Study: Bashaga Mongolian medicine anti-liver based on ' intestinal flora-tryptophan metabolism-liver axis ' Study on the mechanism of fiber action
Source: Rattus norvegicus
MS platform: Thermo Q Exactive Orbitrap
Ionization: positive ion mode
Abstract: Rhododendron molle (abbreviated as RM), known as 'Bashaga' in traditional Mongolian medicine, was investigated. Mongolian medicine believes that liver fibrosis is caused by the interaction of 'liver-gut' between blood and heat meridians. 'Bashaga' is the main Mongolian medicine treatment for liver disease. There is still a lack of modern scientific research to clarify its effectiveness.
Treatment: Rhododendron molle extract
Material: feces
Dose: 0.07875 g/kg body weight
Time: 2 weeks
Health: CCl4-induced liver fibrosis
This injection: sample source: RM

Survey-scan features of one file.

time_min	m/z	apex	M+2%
4.91	551.266	2.7e5	-
4.91	179.143	2.6e5	-
4.91	371.220	2.6e5	-
4.91	549.340	2.3e5	-
4.91	278.220	2.1e5	-
4.91	153.091	2.0e5	-
4.91	419.293	2.0e5	-
4.94	427.321	2.3e6	-
4.94	271.115	1.1e6	-
4.94	254.248	1.0e6	-
4.94	284.645	7.0e5	-
4.94	465.331	5.1e5	-
4.94	363.216	2.8e5	-
4.94	263.164	2.1e5	-
4.94	263.200	1.6e5	-
4.98	365.277	1.3e6	-
4.98	409.310	8.5e5	-
4.98	432.320	6.2e5	-
4.98	258.243	3.1e5	-
4.98	317.680	3.1e5	-
4.98	630.333	2.8e5	-
4.98	461.288	2.3e5	-
4.98	375.253	1.9e5	-
4.98	501.283	1.8e5	-
4.98	229.159	1.6e5	-
4.98	315.196	1.5e5	-
5.01	240.232	1.9e6	-
5.01	102.510	6.6e5	-
5.01	314.305	4.2e5	-
5.01	201.993	3.2e5	-
5.01	401.231	2.6e5	-
5.01	244.227	2.5e5	-
5.01	293.247	2.4e5	-
5.01	718.422	2.3e5	-
5.01	433.295	2.3e5	-
5.01	339.216	2.3e5	-
5.01	142.976	2.1e5	-
5.01	435.288	2.0e5	-
5.01	306.191	1.6e5	-
5.05	378.311	1.6e6	-
5.05	251.200	1.5e6	-
5.05	288.290	1.4e6	-
5.05	269.211	1.4e6	-
5.05	385.342	1.3e6	-
5.05	309.204	1.2e6	-
5.05	363.253	6.2e5	-
5.05	456.280	6.1e5	-
5.05	287.222	5.8e5	-
5.05	345.242	4.2e5	-
5.05	544.368	3.9e5	-
5.05	461.235	3.2e5	-
5.05	427.246	2.6e5	-
5.05	199.975	1.8e5	-
5.09	293.186	6.1e5	-
5.09	251.164	2.0e5	-
5.09	235.133	1.8e5	-
5.12	422.244	5.5e5	-
5.12	130.065	2.7e5	-
5.16	459.348	2.1e6	-
5.16	256.263	1.0e6	-
5.16	499.339	8.5e5	-
5.16	480.353	5.2e5	-
5.16	165.091	4.3e5	-
5.16	111.522	3.6e5	-
5.16	261.149	3.2e5	-
5.16	383.294	2.8e5	-
5.16	341.247	2.8e5	-
5.16	359.258	2.3e5	-
5.20	480.315	1.1e6	-
5.20	482.330	1.1e6	-
5.20	330.300	1.0e6	-
5.20	457.366	4.8e5	-
5.20	382.332	4.5e5	-
5.20	261.221	3.5e5	-
5.20	477.358	3.4e5	-
5.20	410.326	2.9e5	-
5.20	378.231	2.2e5	-
5.20	205.122	2.0e5	-
5.20	381.262	1.8e5	-
5.20	112.967	1.8e5	-
5.20	132.531	1.8e5	-
5.20	400.329	1.7e5	-
5.23	413.374	2.2e6	-
5.23	421.310	1.3e6	-
5.23	405.311	1.3e6	-
5.23	318.688	9.5e5	-
5.23	393.315	7.4e5	-
5.23	461.277	5.8e5	-
5.23	382.222	2.6e5	-
5.23	116.015	2.5e5	-
5.27	475.342	1.5e6	-
5.27	190.050	3.5e5	-
5.27	199.181	1.6e5	-
5.30	256.300	2.1e6	-
5.30	313.237	1.7e6	-
5.30	489.321	1.5e6	-
5.30	228.196	1.3e6	-
5.30	311.698	9.8e5	-
5.30	207.174	8.3e5	-
5.30	453.300	8.1e5	-
